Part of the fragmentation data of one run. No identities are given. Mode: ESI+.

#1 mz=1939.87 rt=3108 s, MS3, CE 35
1803.886 (32.98%)
1815.053 (2.75%)
1847.440 (100.00%)
1888.504 (6.11%)
1902.967 (3.78%)
1905.815 (5.57%)
1908.680 (6.01%)
1909.555 (7.14%)
1931.979 (3.59%)
1933.456 (3.78%)

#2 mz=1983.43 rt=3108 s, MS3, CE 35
1811.842 (24.17%)
1929.764 (20.50%)
1931.504 (21.85%)
1941.371 (29.86%)
1945.782 (19.68%)
1950.004 (22.52%)
1952.110 (80.57%)
1962.862 (47.00%)
1969.992 (100.00%)
1979.977 (67.77%)

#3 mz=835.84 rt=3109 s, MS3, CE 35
395.146 (5.29%)
521.247 (6.10%)
566.464 (44.78%)
583.172 (6.83%)
749.808 (45.51%)
790.751 (6.64%)
799.391 (100.00%)
800.611 (5.80%)
802.791 (30.10%)
804.349 (6.61%)

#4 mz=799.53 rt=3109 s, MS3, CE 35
340.322 (8.05%)
453.320 (19.51%)
538.611 (12.89%)
549.127 (8.44%)
566.403 (100.00%)
693.604 (14.95%)
747.444 (4.47%)
749.924 (43.38%)
760.708 (9.20%)
781.983 (6.88%)

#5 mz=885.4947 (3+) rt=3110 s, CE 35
799.631 (86.96%)
835.866 (100.00%)
1057.540 (58.06%)
1597.716 (21.86%)
1941.828 (20.39%)
1944.348 (17.93%)
1953.611 (17.65%)
1980.928 (25.88%)
1996.764 (75.93%)
1999.203 (19.27%)

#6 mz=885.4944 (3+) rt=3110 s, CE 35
566.329 (17.83%)
750.013 (17.92%)
799.525 (93.55%)
835.908 (100.00%)
908.530 (17.55%)
1032.611 (13.12%)
1057.535 (44.82%)
1597.829 (18.65%)
1984.147 (11.63%)
1997.479 (20.32%)

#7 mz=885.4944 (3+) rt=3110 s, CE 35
1926.931 (7.51%)
1940.990 (5.78%)
1945.447 (27.49%)
1965.768 (5.49%)
1980.154 (4.38%)
1986.772 (100.00%)
1989.807 (4.58%)
1994.758 (32.15%)
1999.397 (8.12%)
2000.000 (7.55%)

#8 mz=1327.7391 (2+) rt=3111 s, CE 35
1857.220 (11.57%)
1924.153 (58.15%)
1946.677 (28.66%)
1949.616 (20.14%)
1973.290 (10.17%)
1974.807 (30.44%)
1982.789 (26.15%)
1983.612 (15.59%)
1985.926 (100.00%)
1992.519 (55.52%)

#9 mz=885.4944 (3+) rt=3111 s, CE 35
566.343 (23.82%)
749.895 (12.88%)
799.662 (100.00%)
835.949 (95.21%)
908.541 (18.14%)
1032.656 (14.67%)
1057.598 (41.43%)
1058.623 (13.90%)
1597.825 (18.05%)
1971.323 (17.19%)

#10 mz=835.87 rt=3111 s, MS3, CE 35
566.285 (52.69%)
721.518 (17.97%)
790.559 (29.52%)
799.453 (100.00%)
800.336 (14.87%)
802.506 (45.58%)

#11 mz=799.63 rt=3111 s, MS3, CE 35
275.615 (12.21%)
448.985 (5.87%)
453.292 (58.79%)
549.015 (6.32%)
566.456 (100.00%)
626.643 (12.94%)
685.086 (13.65%)
707.932 (10.16%)
731.430 (9.55%)
749.989 (56.64%)

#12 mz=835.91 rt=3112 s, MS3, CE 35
566.373 (72.07%)
583.460 (40.60%)
651.999 (16.46%)
678.735 (26.10%)
737.748 (25.68%)
743.547 (15.17%)
749.853 (77.93%)
777.162 (13.81%)
799.455 (100.00%)
809.378 (21.39%)

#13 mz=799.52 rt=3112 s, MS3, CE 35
453.390 (25.98%)
538.368 (12.24%)
566.366 (100.00%)
638.491 (13.50%)
700.484 (18.23%)
725.565 (14.20%)
734.142 (13.99%)
743.086 (23.12%)
749.878 (33.74%)
760.577 (11.28%)

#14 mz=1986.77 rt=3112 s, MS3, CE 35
1898.387 (8.78%)
1918.351 (18.49%)
1942.461 (12.28%)
1947.706 (18.42%)
1959.942 (8.75%)
1961.313 (12.68%)
1968.122 (9.55%)
1971.666 (100.00%)
1978.558 (14.20%)
1980.874 (33.47%)

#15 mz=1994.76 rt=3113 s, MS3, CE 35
1920.401 (69.43%)
1924.428 (100.00%)
1963.568 (78.03%)
1964.445 (26.71%)
1966.017 (42.87%)
1977.458 (73.29%)
1979.848 (73.05%)
1983.865 (44.92%)
1985.805 (58.11%)
1990.958 (27.59%)

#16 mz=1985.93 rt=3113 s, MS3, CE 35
1795.158 (26.34%)
1893.257 (42.38%)
1916.193 (39.55%)
1938.279 (100.00%)
1942.012 (39.23%)
1946.863 (28.47%)
1951.905 (40.72%)
1972.038 (32.37%)
1974.880 (50.29%)
1977.592 (41.09%)

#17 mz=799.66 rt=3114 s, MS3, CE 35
549.439 (8.35%)
566.308 (100.00%)
665.457 (11.18%)
700.453 (16.60%)
725.545 (15.01%)
743.083 (21.28%)
743.707 (10.14%)
749.918 (20.56%)
760.543 (9.16%)
781.703 (9.53%)

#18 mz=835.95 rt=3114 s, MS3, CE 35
326.299 (25.83%)
453.272 (11.52%)
566.477 (58.59%)
567.235 (16.78%)
602.396 (13.50%)
700.061 (14.54%)
749.914 (66.65%)
797.058 (12.70%)
799.582 (100.00%)
802.864 (26.78%)

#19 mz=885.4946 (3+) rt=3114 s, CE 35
566.357 (21.40%)
750.071 (23.07%)
799.558 (97.07%)
835.885 (100.00%)
908.496 (16.20%)
1032.594 (11.87%)
1057.620 (45.78%)
1058.642 (11.46%)
1090.513 (12.73%)
1597.845 (19.14%)

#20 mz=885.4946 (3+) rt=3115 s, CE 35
1879.921 (12.51%)
1919.313 (8.98%)
1946.785 (6.08%)
1952.431 (5.57%)
1954.359 (21.03%)
1973.851 (27.37%)
1980.778 (14.67%)
1988.381 (18.52%)
1990.012 (5.19%)
1995.729 (100.00%)

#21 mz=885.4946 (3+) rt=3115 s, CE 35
566.360 (19.58%)
750.077 (21.06%)
799.654 (86.62%)
836.003 (100.00%)
908.469 (14.18%)
1045.245 (13.51%)
1057.579 (42.80%)
1058.639 (15.77%)
1090.769 (21.42%)
1597.872 (14.53%)

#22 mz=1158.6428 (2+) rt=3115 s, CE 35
682.459 (21.46%)
683.557 (27.95%)
684.413 (16.11%)
1008.558 (12.63%)
1009.634 (44.65%)
1883.374 (14.42%)
1927.333 (68.36%)
1929.704 (44.80%)
1975.835 (14.70%)
1985.960 (100.00%)

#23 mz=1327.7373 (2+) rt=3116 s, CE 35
1884.166 (14.76%)
1909.384 (16.11%)
1911.879 (38.48%)
1929.894 (9.75%)
1935.915 (10.37%)
1968.066 (18.10%)
1970.946 (17.53%)
1984.019 (35.89%)
1988.919 (100.00%)
1999.516 (54.74%)

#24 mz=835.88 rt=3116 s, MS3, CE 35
566.400 (45.73%)
583.564 (12.98%)
638.383 (3.81%)
749.945 (10.96%)
751.426 (12.40%)
781.449 (3.41%)
799.433 (100.00%)
802.865 (18.77%)
806.554 (4.80%)
816.726 (3.49%)

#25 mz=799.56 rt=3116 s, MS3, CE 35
453.291 (10.42%)
549.539 (18.79%)
566.388 (100.00%)
693.490 (18.51%)
700.680 (15.88%)
725.618 (11.56%)
740.990 (16.50%)
749.934 (38.67%)
751.498 (11.42%)
782.071 (15.47%)

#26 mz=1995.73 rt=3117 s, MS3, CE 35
1855.650 (56.30%)
1951.929 (20.80%)
1956.119 (23.12%)
1958.212 (12.90%)
1964.533 (54.05%)
1968.945 (14.48%)
1970.999 (46.31%)
1977.201 (26.00%)
1981.383 (100.00%)
1992.019 (24.06%)

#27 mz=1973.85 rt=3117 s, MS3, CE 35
1875.450 (16.81%)
1902.814 (77.73%)
1906.863 (12.72%)
1932.589 (100.00%)
1939.448 (11.80%)
1948.556 (64.36%)
1952.776 (33.57%)
1960.264 (54.15%)
1963.225 (27.08%)
1969.204 (14.59%)

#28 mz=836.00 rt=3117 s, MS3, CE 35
392.231 (5.85%)
405.539 (4.86%)
566.510 (26.03%)
583.261 (9.36%)
740.701 (6.44%)
749.806 (22.50%)
782.310 (12.57%)
799.544 (100.00%)
809.474 (11.40%)
817.871 (6.43%)

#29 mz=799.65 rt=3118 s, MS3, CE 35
453.487 (11.64%)
548.614 (7.42%)
566.384 (100.00%)
693.585 (8.73%)
700.430 (8.06%)
734.652 (7.26%)
742.847 (12.87%)
750.036 (38.89%)
781.578 (7.86%)
790.900 (9.94%)

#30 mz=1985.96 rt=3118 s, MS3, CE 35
1863.528 (5.44%)
1876.873 (5.16%)
1920.091 (100.00%)
1940.577 (4.75%)
1955.114 (16.09%)
1956.823 (6.76%)
1959.415 (10.25%)
1962.156 (6.50%)
1978.873 (29.59%)
1981.114 (4.45%)

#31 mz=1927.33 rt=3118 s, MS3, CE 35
1825.448 (81.64%)
1827.718 (57.42%)
1830.821 (16.09%)
1863.274 (20.75%)
1901.379 (12.96%)
1903.216 (20.40%)
1906.284 (11.39%)
1909.582 (31.35%)
1913.266 (100.00%)
1914.566 (13.42%)

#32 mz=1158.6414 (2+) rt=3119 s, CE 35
682.426 (11.05%)
683.539 (8.70%)
1007.678 (11.05%)
1009.659 (18.99%)
1057.640 (85.84%)
1084.073 (11.46%)
1241.883 (11.68%)
1259.640 (100.00%)
1919.345 (10.84%)
1963.971 (16.85%)

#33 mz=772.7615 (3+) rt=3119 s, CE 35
630.468 (61.52%)
723.078 (88.09%)
908.593 (26.12%)
1259.596 (45.97%)
1868.358 (70.61%)
1904.686 (66.06%)
1917.646 (100.00%)
1945.256 (39.06%)
1951.669 (41.46%)
1986.333 (32.01%)

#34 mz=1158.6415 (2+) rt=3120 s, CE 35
682.417 (44.29%)
683.420 (66.21%)
684.418 (18.02%)
909.586 (13.02%)
1007.726 (29.49%)
1008.564 (100.00%)
1009.574 (33.50%)
1956.051 (19.15%)
1970.841 (12.96%)
1999.957 (96.44%)

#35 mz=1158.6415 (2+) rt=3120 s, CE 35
1009.575 (8.39%)
1057.589 (81.45%)
1058.585 (19.86%)
1084.204 (11.43%)
1143.572 (7.44%)
1241.721 (11.40%)
1242.678 (7.70%)
1259.602 (100.00%)
1260.677 (28.66%)
1988.930 (8.47%)

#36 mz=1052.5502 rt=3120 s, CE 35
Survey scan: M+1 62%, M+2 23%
471.357 (3.34%)
491.366 (16.33%)
562.358 (6.96%)
570.300 (12.21%)
735.390 (100.00%)
788.474 (10.05%)
806.485 (29.52%)
869.563 (3.13%)
887.433 (49.95%)
1034.345 (4.37%)

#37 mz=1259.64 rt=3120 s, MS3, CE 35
650.619 (18.81%)
723.621 (22.86%)
833.401 (23.75%)
834.545 (18.30%)
952.787 (26.95%)
1014.850 (26.00%)
1032.730 (33.23%)
1224.410 (51.03%)
1231.603 (53.27%)
1241.846 (100.00%)

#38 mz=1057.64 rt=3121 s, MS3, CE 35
453.052 (10.60%)
455.594 (16.75%)
475.231 (9.83%)
555.457 (6.22%)
583.424 (66.16%)
809.399 (15.77%)
873.515 (8.15%)
880.641 (16.08%)
908.588 (100.00%)
1040.520 (7.76%)

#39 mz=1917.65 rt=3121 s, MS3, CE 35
1795.073 (2.14%)
1827.755 (4.89%)
1829.615 (2.87%)
1850.420 (5.47%)
1861.877 (3.02%)
1894.495 (100.00%)
1899.441 (10.93%)
1906.691 (2.84%)
1912.141 (3.27%)

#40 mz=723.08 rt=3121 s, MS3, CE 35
289.387 (3.27%)
384.605 (2.41%)
496.227 (5.66%)
531.338 (7.76%)
630.261 (100.00%)
633.130 (8.22%)
690.109 (11.34%)

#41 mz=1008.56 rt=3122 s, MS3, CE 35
536.347 (20.08%)
583.338 (30.27%)
584.578 (62.55%)
782.496 (25.66%)
792.552 (17.81%)
810.647 (47.63%)
909.552 (100.00%)
980.596 (83.74%)
990.582 (89.84%)
991.478 (34.67%)

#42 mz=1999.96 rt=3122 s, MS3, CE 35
1894.423 (13.21%)
1901.776 (100.00%)
1909.365 (55.81%)
1918.279 (15.20%)
1969.881 (12.07%)
1988.762 (33.35%)
1990.323 (19.30%)
1994.598 (82.23%)
1996.218 (13.64%)
1997.842 (15.82%)

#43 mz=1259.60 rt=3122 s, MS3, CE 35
608.540 (29.52%)
638.513 (36.55%)
907.588 (34.64%)
934.275 (35.01%)
952.532 (48.02%)
1032.560 (50.15%)
1215.665 (60.01%)
1225.014 (38.94%)
1241.732 (100.00%)
1242.877 (77.20%)

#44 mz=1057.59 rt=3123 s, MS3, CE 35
453.211 (13.04%)
455.248 (13.79%)
472.339 (11.49%)
555.418 (11.10%)
565.586 (12.59%)
566.464 (14.50%)
583.445 (82.62%)
809.387 (19.14%)
908.465 (100.00%)
1039.380 (10.74%)

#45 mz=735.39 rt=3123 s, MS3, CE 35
227.163 (4.77%)
326.226 (23.84%)
425.325 (8.81%)
453.129 (6.10%)
471.253 (11.93%)
491.346 (100.00%)
542.426 (10.21%)
569.750 (3.56%)
570.390 (88.28%)
717.441 (8.48%)

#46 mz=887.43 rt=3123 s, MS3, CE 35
326.144 (19.02%)
471.259 (21.48%)
570.296 (25.63%)
643.425 (70.46%)
717.232 (20.47%)
745.610 (21.09%)
788.538 (19.25%)
816.322 (21.34%)
859.400 (100.00%)
869.398 (69.92%)

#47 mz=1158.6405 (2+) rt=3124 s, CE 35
682.495 (19.47%)
1009.035 (17.50%)
1009.710 (29.66%)
1057.524 (29.91%)
1259.627 (52.00%)
1936.994 (20.21%)
1948.852 (32.93%)
1986.319 (23.50%)
1997.079 (31.67%)
1999.440 (100.00%)

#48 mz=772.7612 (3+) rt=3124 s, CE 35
630.377 (77.54%)
723.149 (100.00%)
908.546 (31.35%)
1057.560 (41.97%)
1084.029 (25.51%)
1259.684 (48.44%)
1936.836 (20.63%)
1971.294 (37.62%)
1977.486 (32.86%)
1991.616 (39.14%)

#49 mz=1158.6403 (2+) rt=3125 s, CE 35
682.430 (60.30%)
683.400 (67.68%)
684.440 (31.69%)
1007.749 (46.24%)
1008.629 (81.54%)
1009.635 (56.20%)
1983.446 (100.00%)
1986.742 (26.86%)
1988.466 (28.05%)
1999.515 (33.08%)

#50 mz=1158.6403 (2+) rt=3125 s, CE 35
1057.556 (90.87%)
1058.615 (39.60%)
1084.540 (12.26%)
1241.707 (12.73%)
1242.727 (10.95%)
1259.634 (100.00%)
1260.679 (70.70%)
1957.904 (14.43%)
1979.532 (34.91%)
1994.883 (14.53%)

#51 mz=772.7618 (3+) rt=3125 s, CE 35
1897.802 (24.46%)
1924.969 (21.50%)
1926.498 (54.59%)
1935.685 (11.82%)
1954.016 (100.00%)
1957.210 (8.42%)
1982.189 (36.01%)
1987.713 (9.36%)
1990.697 (28.78%)
1991.374 (71.78%)

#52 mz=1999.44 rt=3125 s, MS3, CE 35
1871.707 (19.23%)
1875.654 (28.98%)
1924.227 (18.65%)
1936.346 (34.69%)
1939.043 (31.86%)
1951.405 (32.98%)
1959.104 (100.00%)
1970.900 (76.61%)
1984.562 (41.09%)
1990.578 (35.08%)

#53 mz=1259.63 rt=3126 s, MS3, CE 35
527.500 (19.03%)
594.605 (49.46%)
733.499 (51.76%)
1032.921 (71.00%)
1063.941 (19.92%)
1162.904 (24.02%)
1180.575 (38.67%)
1215.890 (100.00%)
1224.796 (71.44%)
1242.724 (35.11%)

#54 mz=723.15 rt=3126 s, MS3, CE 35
516.953 (87.11%)
630.433 (100.00%)
690.994 (35.16%)

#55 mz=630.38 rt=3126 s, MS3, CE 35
252.946 (12.73%)
467.568 (17.63%)
496.456 (23.54%)
531.157 (13.04%)
535.406 (65.04%)
573.849 (18.46%)
580.878 (100.00%)
581.866 (19.87%)
616.602 (18.87%)
622.666 (13.76%)

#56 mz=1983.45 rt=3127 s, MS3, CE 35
1850.185 (70.36%)
1879.494 (29.86%)
1887.232 (50.93%)
1951.437 (100.00%)
1952.388 (29.30%)
1955.152 (96.48%)
1961.168 (49.17%)
1962.092 (53.17%)
1963.957 (88.72%)
1965.665 (36.30%)

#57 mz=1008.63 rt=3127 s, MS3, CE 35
536.366 (28.12%)
584.436 (98.14%)
683.573 (34.59%)
782.883 (37.74%)
880.540 (28.47%)
908.515 (33.23%)
909.471 (95.07%)
980.585 (100.00%)
990.529 (72.41%)
991.600 (29.22%)

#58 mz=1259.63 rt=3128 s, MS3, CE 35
620.907 (20.34%)
927.516 (20.40%)
1032.809 (19.56%)
1113.226 (17.18%)
1145.554 (18.66%)
1215.852 (53.08%)
1224.864 (17.92%)
1231.758 (48.02%)
1241.697 (100.00%)
1242.662 (92.72%)

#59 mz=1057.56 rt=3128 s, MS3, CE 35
333.557 (11.98%)
342.540 (12.44%)
411.304 (10.16%)
472.542 (6.83%)
583.608 (100.00%)
605.330 (6.84%)
667.693 (22.44%)
880.585 (40.31%)
908.681 (33.18%)
1011.712 (15.06%)

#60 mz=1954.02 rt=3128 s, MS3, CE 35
1778.054 (9.69%)
1853.506 (18.04%)
1857.447 (17.76%)
1870.019 (4.40%)
1905.049 (21.88%)
1921.020 (100.00%)
1942.191 (14.38%)
1943.624 (7.34%)
1946.899 (7.35%)
1949.766 (5.06%)

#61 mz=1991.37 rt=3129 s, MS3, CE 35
1852.523 (19.36%)
1903.628 (19.04%)
1906.872 (50.10%)
1923.415 (100.00%)
1938.834 (34.96%)
1966.826 (45.70%)
1973.234 (63.57%)
1979.880 (28.74%)
1986.680 (40.43%)
1989.007 (17.46%)

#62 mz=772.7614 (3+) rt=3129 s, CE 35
1786.448 (17.38%)
1903.192 (20.13%)
1921.109 (63.96%)
1942.051 (25.22%)
1946.887 (50.78%)
1953.911 (19.25%)
1983.711 (100.00%)
1985.552 (51.27%)
1987.061 (24.58%)
1999.383 (45.43%)

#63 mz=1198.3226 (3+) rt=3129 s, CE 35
1915.360 (8.54%)
1942.698 (17.19%)
1947.239 (8.54%)
1955.989 (11.31%)
1959.701 (20.87%)
1961.940 (7.53%)
1963.030 (10.04%)
1987.333 (45.90%)
1994.259 (7.97%)
1999.286 (100.00%)

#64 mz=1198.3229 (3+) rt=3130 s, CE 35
1901.566 (13.84%)
1913.446 (3.83%)
1919.564 (6.67%)
1939.287 (3.93%)
1960.242 (100.00%)
1964.898 (8.80%)
1969.107 (4.56%)
1981.231 (2.93%)
1992.313 (4.32%)
1997.595 (3.37%)

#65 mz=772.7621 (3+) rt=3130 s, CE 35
580.802 (17.09%)
630.435 (67.87%)
723.135 (100.00%)
908.456 (30.86%)
1057.616 (33.25%)
1084.294 (20.84%)
1259.639 (43.92%)
1260.668 (13.73%)
1988.508 (12.89%)
1991.424 (15.28%)

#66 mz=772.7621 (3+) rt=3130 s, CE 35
1802.735 (18.42%)
1938.291 (58.94%)
1944.046 (9.61%)
1947.768 (100.00%)
1971.686 (14.34%)
1980.725 (7.43%)
1987.537 (8.94%)
1990.096 (12.37%)
1994.805 (8.51%)
1998.344 (10.95%)

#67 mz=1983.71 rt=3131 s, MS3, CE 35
1911.716 (78.71%)
1917.728 (11.13%)
1926.265 (37.62%)
1947.551 (9.64%)
1949.141 (100.00%)
1955.892 (14.14%)
1958.906 (10.69%)
1961.356 (44.82%)
1962.805 (16.70%)
1965.945 (18.97%)

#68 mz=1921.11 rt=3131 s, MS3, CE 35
588.557 (17.07%)
1739.094 (11.15%)
1767.256 (14.06%)
1792.740 (14.54%)
1803.324 (13.71%)
1844.331 (100.00%)
1851.759 (29.71%)
1871.639 (45.51%)
1879.152 (83.50%)
1917.490 (40.82%)

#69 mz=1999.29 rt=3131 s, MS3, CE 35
1930.860 (17.03%)
1940.792 (100.00%)
1955.384 (8.22%)
1962.504 (10.64%)
1968.195 (15.73%)
1973.298 (6.76%)
1986.393 (22.18%)
1988.230 (15.23%)
1990.397 (33.72%)
1996.103 (22.33%)

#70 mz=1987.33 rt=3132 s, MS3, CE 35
1866.948 (9.86%)
1884.316 (6.50%)
1930.702 (20.39%)
1945.953 (5.35%)
1949.041 (6.03%)
1959.174 (100.00%)
1962.629 (29.35%)
1968.156 (17.05%)
1969.132 (91.85%)
1976.099 (10.90%)

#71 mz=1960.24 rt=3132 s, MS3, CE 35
1742.571 (24.35%)
1838.414 (20.80%)
1840.937 (42.58%)
1898.557 (41.85%)
1909.933 (33.03%)
1915.229 (19.98%)
1916.808 (29.49%)
1920.032 (100.00%)
1937.541 (17.40%)
1947.420 (51.46%)

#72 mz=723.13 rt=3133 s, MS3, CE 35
326.200 (4.03%)
432.559 (6.51%)
539.922 (4.03%)
580.908 (21.31%)
608.637 (2.63%)
630.467 (100.00%)
631.113 (2.40%)
690.182 (35.69%)

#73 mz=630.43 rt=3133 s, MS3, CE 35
228.122 (12.62%)
496.176 (16.70%)
531.274 (14.79%)
535.469 (23.72%)
580.853 (100.00%)
594.756 (11.22%)
607.467 (15.62%)
608.222 (19.07%)
612.723 (10.99%)
621.581 (46.36%)

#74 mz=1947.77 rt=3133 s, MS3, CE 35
1764.600 (6.79%)
1793.170 (9.35%)
1873.523 (7.36%)
1892.231 (12.12%)
1897.789 (29.39%)
1902.175 (12.02%)
1915.508 (100.00%)
1926.403 (13.22%)
1938.496 (12.46%)
1939.383 (7.30%)

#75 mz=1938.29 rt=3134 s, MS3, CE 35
1821.341 (2.94%)
1835.109 (2.99%)
1846.390 (4.21%)
1853.691 (5.66%)
1862.565 (2.64%)
1863.616 (16.61%)
1911.661 (19.63%)
1918.306 (100.00%)
1928.562 (3.47%)
1934.286 (35.33%)

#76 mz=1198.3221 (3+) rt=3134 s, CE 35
1931.125 (26.32%)
1937.194 (47.29%)
1942.450 (43.53%)
1971.062 (16.80%)
1980.221 (29.93%)
1982.684 (19.95%)
1984.865 (100.00%)
1986.624 (46.53%)
1990.392 (79.79%)
1997.891 (10.12%)

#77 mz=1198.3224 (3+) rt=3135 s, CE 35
1885.358 (100.00%)
1935.368 (19.46%)
1948.923 (55.37%)
1977.092 (12.44%)
1978.556 (11.36%)
1979.579 (11.85%)
1987.324 (56.59%)
1989.200 (6.70%)
1991.292 (9.09%)
1997.768 (58.06%)

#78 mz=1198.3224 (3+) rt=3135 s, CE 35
1938.856 (100.00%)
1946.124 (87.99%)
1952.589 (69.24%)
1953.571 (28.86%)
1960.728 (19.46%)
1967.736 (54.98%)
1974.259 (20.25%)
1985.292 (34.47%)
1987.726 (36.99%)
1997.277 (78.12%)

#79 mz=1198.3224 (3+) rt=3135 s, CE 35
1179.609 (19.80%)
1180.627 (21.77%)
1905.741 (17.72%)
1958.156 (23.67%)
1972.305 (23.00%)
1978.409 (24.50%)
1983.720 (32.57%)
1992.191 (22.19%)
1994.372 (100.00%)
1998.032 (25.93%)

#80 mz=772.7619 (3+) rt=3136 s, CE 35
630.466 (37.72%)
722.854 (100.00%)
908.708 (41.75%)
1057.661 (47.80%)
1259.661 (43.02%)
1851.573 (64.11%)
1908.123 (27.03%)
1974.491 (22.06%)
1979.448 (38.92%)
1998.517 (54.49%)

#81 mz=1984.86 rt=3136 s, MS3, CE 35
1701.597 (2.95%)
1839.715 (4.71%)
1902.070 (8.16%)
1962.917 (2.96%)
1967.480 (12.09%)
1968.894 (39.72%)
1970.144 (3.90%)
1976.983 (17.46%)
1981.574 (4.35%)
1982.568 (100.00%)

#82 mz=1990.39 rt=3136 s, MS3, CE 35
1840.407 (26.54%)
1880.626 (12.57%)
1893.312 (12.83%)
1905.683 (100.00%)
1958.354 (10.53%)
1961.986 (76.51%)
1972.265 (12.57%)
1977.240 (14.34%)
1977.970 (17.36%)
1985.292 (12.76%)

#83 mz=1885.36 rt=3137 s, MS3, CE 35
1128.163 (10.61%)
1613.766 (14.10%)
1783.448 (100.00%)
1815.741 (25.24%)
1820.579 (56.74%)
1825.778 (9.65%)
1833.070 (48.80%)
1837.401 (15.37%)
1863.058 (23.07%)
1873.541 (30.98%)

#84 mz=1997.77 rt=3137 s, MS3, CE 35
1842.323 (2.75%)
1886.870 (2.04%)
1965.330 (100.00%)
1966.841 (3.85%)
1975.407 (8.89%)
1987.813 (2.81%)
1993.166 (8.84%)

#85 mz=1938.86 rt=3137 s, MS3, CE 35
1851.215 (22.05%)
1869.222 (49.85%)
1876.489 (21.70%)
1888.376 (21.26%)
1889.947 (100.00%)
1893.057 (73.54%)
1904.933 (56.20%)
1918.568 (30.59%)
1924.865 (21.74%)
1937.079 (65.53%)

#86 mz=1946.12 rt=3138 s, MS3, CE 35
1891.000 (10.38%)
1897.102 (26.98%)
1899.187 (35.74%)
1905.656 (12.30%)
1922.583 (10.25%)
1924.251 (100.00%)
1928.024 (19.37%)
1933.126 (38.65%)
1940.846 (19.87%)
1943.654 (62.21%)

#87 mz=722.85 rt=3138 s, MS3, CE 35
312.035 (10.35%)
335.565 (8.33%)
630.127 (100.00%)
689.984 (32.52%)

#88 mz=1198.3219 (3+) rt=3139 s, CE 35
1896.006 (20.31%)
1900.263 (19.58%)
1930.119 (22.69%)
1966.759 (42.31%)
1967.768 (26.64%)
1972.781 (97.61%)
1983.256 (100.00%)
1987.374 (23.90%)
1994.074 (21.85%)
1997.886 (26.42%)

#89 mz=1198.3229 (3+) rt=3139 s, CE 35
1169.721 (14.27%)
1180.686 (20.62%)
1848.901 (13.82%)
1879.326 (11.58%)
1905.174 (29.10%)
1916.540 (12.21%)
1939.268 (35.21%)
1958.591 (21.84%)
1962.916 (100.00%)
1972.363 (24.82%)

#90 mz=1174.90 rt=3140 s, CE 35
549.412 (19.37%)
577.399 (19.40%)
671.841 (35.72%)
845.646 (50.63%)
859.529 (30.25%)
954.525 (26.20%)
965.952 (19.38%)
1000.581 (15.31%)
1067.561 (52.78%)
1074.582 (100.00%)

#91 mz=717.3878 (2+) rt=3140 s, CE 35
245.219 (8.60%)
508.215 (16.32%)
583.545 (6.00%)
607.339 (81.20%)
651.700 (3.10%)
827.549 (100.00%)
926.602 (18.16%)
1025.400 (3.92%)
1171.337 (3.01%)
1189.235 (13.99%)

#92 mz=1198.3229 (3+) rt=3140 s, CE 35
1872.995 (12.37%)
1893.015 (18.18%)
1895.803 (10.21%)
1931.174 (14.86%)
1934.903 (13.13%)
1944.534 (9.83%)
1965.533 (96.29%)
1976.016 (13.89%)
1979.154 (42.70%)
1993.358 (100.00%)

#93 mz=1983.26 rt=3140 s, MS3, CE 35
1810.340 (4.50%)
1852.720 (5.09%)
1861.858 (3.18%)
1915.084 (5.00%)
1929.260 (5.08%)
1941.789 (7.51%)
1956.595 (100.00%)
1974.747 (12.99%)
1977.187 (28.61%)
1980.881 (2.87%)

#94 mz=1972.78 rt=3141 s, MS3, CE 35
1805.426 (15.64%)
1829.103 (36.18%)
1893.923 (15.00%)
1907.156 (25.34%)
1908.085 (17.16%)
1911.560 (39.31%)
1929.171 (29.49%)
1939.267 (82.91%)
1943.011 (11.90%)
1961.170 (100.00%)

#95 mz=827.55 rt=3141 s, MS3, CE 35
342.270 (7.93%)
425.278 (11.24%)
453.161 (24.11%)
455.314 (9.98%)
472.511 (8.18%)
486.280 (7.25%)
555.376 (9.89%)
566.419 (20.65%)
583.397 (100.00%)
809.464 (7.90%)

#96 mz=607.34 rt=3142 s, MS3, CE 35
395.301 (3.26%)
408.996 (4.42%)
413.330 (12.47%)
480.273 (7.02%)
508.155 (100.00%)
579.007 (4.73%)
589.414 (2.54%)

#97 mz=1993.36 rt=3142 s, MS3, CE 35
1848.541 (3.69%)
1875.301 (6.62%)
1926.865 (19.80%)
1934.641 (7.29%)
1962.335 (19.23%)
1968.099 (14.79%)
1972.550 (7.15%)
1976.515 (4.30%)
1980.396 (5.16%)
1985.554 (100.00%)

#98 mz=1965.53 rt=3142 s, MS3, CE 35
1784.363 (28.93%)
1893.049 (27.54%)
1910.657 (71.29%)
1915.927 (24.52%)
1917.677 (100.00%)
1921.871 (55.03%)
1925.781 (38.18%)
1928.386 (36.62%)
1937.695 (41.63%)
1943.457 (27.29%)

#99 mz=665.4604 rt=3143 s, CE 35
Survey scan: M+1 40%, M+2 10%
211.109 (17.80%)
324.283 (21.36%)
342.225 (100.00%)
421.314 (6.89%)
455.364 (37.72%)
506.503 (9.54%)
534.355 (36.38%)
552.482 (9.70%)
619.659 (4.35%)
647.549 (12.94%)

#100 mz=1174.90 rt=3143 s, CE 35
684.573 (80.76%)
689.681 (47.44%)
812.466 (34.81%)
932.117 (37.40%)
989.644 (29.81%)
1060.911 (71.00%)
1109.468 (34.18%)
1110.695 (57.62%)
1147.760 (100.00%)
1156.891 (44.70%)

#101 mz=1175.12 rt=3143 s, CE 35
593.312 (34.81%)
678.357 (55.37%)
777.631 (46.75%)
823.056 (41.70%)
953.635 (25.12%)
1087.824 (26.20%)
1130.670 (42.36%)
1132.509 (100.00%)
1149.512 (49.10%)
1156.609 (29.57%)

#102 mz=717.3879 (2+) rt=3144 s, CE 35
508.378 (9.87%)
583.318 (9.08%)
607.256 (71.63%)
699.547 (6.75%)
708.392 (9.08%)
826.900 (12.87%)
827.630 (100.00%)
926.528 (11.87%)
1039.635 (6.51%)
1189.487 (19.07%)

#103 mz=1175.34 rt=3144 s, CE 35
675.455 (8.47%)
857.336 (8.25%)
1009.179 (11.31%)
1032.757 (9.98%)
1034.449 (10.08%)
1073.121 (10.43%)
1123.609 (12.00%)
1132.603 (36.38%)
1148.230 (100.00%)
1156.424 (9.73%)

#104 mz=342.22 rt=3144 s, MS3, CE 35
183.131 (23.12%)
211.014 (100.00%)
245.188 (5.53%)
324.188 (6.79%)

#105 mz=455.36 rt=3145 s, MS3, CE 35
183.053 (5.40%)
211.080 (66.11%)
226.981 (3.22%)
245.282 (28.37%)
255.152 (9.61%)
295.399 (7.62%)
324.177 (72.90%)
342.252 (100.00%)
409.448 (15.36%)
437.195 (18.75%)

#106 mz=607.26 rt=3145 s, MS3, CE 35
194.586 (35.96%)
508.317 (100.00%)
579.133 (38.35%)

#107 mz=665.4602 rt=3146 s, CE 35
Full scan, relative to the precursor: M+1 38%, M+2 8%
211.137 (19.02%)
324.310 (21.66%)
342.237 (100.00%)
421.263 (8.09%)
455.336 (40.48%)
506.436 (11.93%)
534.335 (36.43%)
552.366 (8.56%)
619.587 (3.77%)
647.457 (19.02%)

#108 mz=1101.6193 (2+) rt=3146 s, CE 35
1057.481 (4.93%)
1145.747 (6.93%)
1833.555 (8.26%)
1873.396 (60.69%)
1931.011 (5.72%)
1970.851 (46.12%)
1984.308 (10.44%)
1990.398 (11.20%)
1993.754 (100.00%)
1999.985 (6.83%)

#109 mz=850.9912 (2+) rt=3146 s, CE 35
607.283 (26.49%)
719.393 (98.24%)
736.008 (89.65%)
775.731 (35.52%)
792.468 (100.00%)
803.280 (42.68%)
823.599 (45.73%)
1151.940 (32.35%)
1260.608 (40.06%)
1471.075 (63.18%)

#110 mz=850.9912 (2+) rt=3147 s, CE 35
632.952 (20.35%)
731.032 (12.49%)
735.881 (42.43%)
792.371 (100.00%)
803.285 (15.19%)
898.653 (17.61%)
959.644 (18.63%)
1151.705 (17.64%)
1260.734 (53.71%)
1470.765 (49.95%)

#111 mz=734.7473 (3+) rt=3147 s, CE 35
573.350 (61.28%)
685.173 (100.00%)
908.560 (28.10%)
1145.768 (61.43%)
1888.752 (33.01%)
1933.287 (39.40%)
1965.337 (72.41%)
1988.937 (33.08%)
1992.468 (94.68%)
1995.963 (43.82%)

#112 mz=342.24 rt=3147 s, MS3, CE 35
183.135 (27.93%)
211.034 (100.00%)
245.306 (4.36%)
324.263 (8.60%)

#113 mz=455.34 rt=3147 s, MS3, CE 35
183.046 (15.48%)
210.970 (55.22%)
245.287 (32.45%)
279.498 (4.51%)
324.125 (100.00%)
342.320 (96.58%)
409.254 (8.80%)
437.347 (8.52%)

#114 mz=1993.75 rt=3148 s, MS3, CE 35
1849.590 (9.49%)
1896.317 (11.01%)
1898.802 (8.98%)
1915.523 (8.35%)
1936.433 (10.13%)
1958.199 (5.50%)
1967.795 (33.86%)
1970.593 (9.70%)
1977.480 (100.00%)
1979.159 (57.71%)

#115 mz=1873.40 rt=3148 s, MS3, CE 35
728.150 (100.00%)
1496.556 (35.94%)
1696.304 (33.96%)
1728.131 (25.00%)
1767.778 (22.17%)
1808.979 (84.81%)
1829.724 (34.77%)
1831.368 (45.78%)
1855.070 (81.10%)
1867.517 (67.77%)

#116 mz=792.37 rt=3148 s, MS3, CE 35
437.128 (14.29%)
550.326 (25.68%)
625.347 (12.93%)
630.930 (14.31%)
668.474 (6.47%)
679.324 (18.43%)
721.936 (35.23%)
735.901 (100.00%)
778.487 (13.17%)
781.565 (23.43%)

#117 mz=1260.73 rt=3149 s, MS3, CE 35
959.647 (3.79%)
977.730 (2.27%)
1020.630 (11.22%)
1216.892 (6.12%)
1232.836 (100.00%)

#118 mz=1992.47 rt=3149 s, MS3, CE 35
1868.556 (26.03%)
1879.227 (47.90%)
1920.624 (16.60%)
1959.697 (32.92%)
1961.737 (100.00%)
1963.226 (32.18%)
1974.685 (56.11%)
1980.157 (24.59%)
1983.280 (41.79%)
1986.327 (20.57%)

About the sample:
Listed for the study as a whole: food metagenome, blank sample
Mass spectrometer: LTQ-FT (Thermo Fisher Scientific)
Run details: organism: food metagenome; food: Cheeses (processed)
Title: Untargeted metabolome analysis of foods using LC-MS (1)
